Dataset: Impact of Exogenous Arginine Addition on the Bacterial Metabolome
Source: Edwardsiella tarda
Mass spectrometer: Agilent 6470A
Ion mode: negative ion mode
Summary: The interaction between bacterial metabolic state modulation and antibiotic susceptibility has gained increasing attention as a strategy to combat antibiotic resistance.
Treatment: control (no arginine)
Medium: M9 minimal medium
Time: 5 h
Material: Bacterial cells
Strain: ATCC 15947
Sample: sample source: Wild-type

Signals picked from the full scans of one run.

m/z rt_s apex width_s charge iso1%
472.8324 708 1.6e6 2 - -
102.9475 708 1.2e6 11 - -
654.8070 708 1.1e6 20 - -
204.9659 708 1.1e6 2 - -
217.9517 708 1.0e6 19 - -
592.8367 708 9.9e5 20 - -
534.8015 708 9.2e5 3 - -
318.8902 708 9.0e5 15 - -
462.8788 708 8.6e5 14 - -
602.7912 708 8.5e5 5 - -
104.9267 708 8.2e5 3 - -
191.9314 708 7.2e5 11 - -
207.9666 708 6.4e5 19 - -
174.9519 709 4.0e6 10 - -
518.8310 709 2.0e6 17 - -
591.2914 710 2.8e6 8 1 31
435.2658 710 7.9e5 6 - -
653.2623 710 1.5e6 9 1 32
231.9311 712 3.4e6 2 - -
648.7898 712 5.7e5 16 - -
144.9421 712 5.5e5 10 - -
174.9645 713 2.0e6 31 - -
661.2287 714 4.0e6 7 1 31
599.2579 714 2.6e6 6 1 32
547.2347 714 1.5e6 6 1 28
729.2164 714 1.2e6 6 - -
677.1938 714 1.1e6 7 1 37
460.3168 714 7.4e5 5 - -
667.2461 714 6.5e5 5 - -
115.8208 715 2.6e6 7 - -
563.2074 715 2.3e6 7 - -
115.8233 716 1.2e6 5 - -
723.1993 716 7.7e5 6 - -
791.1879 716 6.0e5 7 - -
110.9695 718 6.2e5 3 - -
